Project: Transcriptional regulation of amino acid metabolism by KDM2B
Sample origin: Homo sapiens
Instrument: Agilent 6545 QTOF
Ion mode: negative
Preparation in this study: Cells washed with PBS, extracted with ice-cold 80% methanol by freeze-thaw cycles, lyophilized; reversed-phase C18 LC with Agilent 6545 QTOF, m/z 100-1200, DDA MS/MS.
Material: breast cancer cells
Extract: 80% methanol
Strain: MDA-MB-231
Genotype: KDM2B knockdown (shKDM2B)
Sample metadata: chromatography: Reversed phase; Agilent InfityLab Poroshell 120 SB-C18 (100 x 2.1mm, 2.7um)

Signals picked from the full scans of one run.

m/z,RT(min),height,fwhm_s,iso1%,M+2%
286.0334,2.07,1.4e5,5,-,-
928.2111,2.07,9.9e4,4,90,-
102.0547,2.07,9.2e4,5,-,-
231.0142,2.07,7.9e4,4,-,-
354.0616,2.07,7.5e4,6,-,-
219.0801,2.07,7.1e4,3,-,-
328.0584,2.07,6.9e4,6,-,-
304.0612,2.07,6.9e4,5,-,-
287.9814,2.07,5.4e4,4,-,-
203.1027,2.07,5.0e4,4,-,-
701.0410,2.07,4.3e4,5,-,-
272.0178,2.07,3.8e4,5,-,-
667.0638,2.07,3.8e4,5,-,-
246.0148,2.08,3.5e5,5,11,-
147.0287,2.08,2.1e5,8,-,-
399.1022,2.08,1.5e5,3,15,-
585.0232,2.08,8.5e4,5,61,-
292.0481,2.08,7.9e4,5,-,-
278.0257,2.08,6.4e4,3,-,-
267.9971,2.08,5.4e4,5,-,-
326.0494,2.08,5.0e4,3,-,-
576.9110,2.08,4.2e4,22,-,-
224.0328,2.08,4.1e4,5,-,-
453.1131,2.08,4.1e4,3,-,-
789.0890,2.08,4.1e4,5,-,-
637.5997,2.08,4.1e4,4,107,-
558.5678,2.08,4.0e4,6,43,-
182.9904,2.09,1.9e5,6,8,-
665.0650,2.09,1.3e5,5,-,-
397.0918,2.09,1.1e5,3,-,-
277.0862,2.09,9.9e4,4,-,-
569.5584,2.09,8.1e4,6,-,-
152.9763,2.09,3.7e4,5,-,-
276.0161,2.09,3.5e4,4,-,-
360.1418,2.10,6.3e4,3,-,-
340.0589,2.10,4.4e4,5,-,-
166.0136,2.10,3.7e4,16,-,-
265.9873,2.10,3.6e4,4,-,-
359.0731,2.11,2.7e5,4,-,-
452.0988,2.11,8.5e4,4,-,-
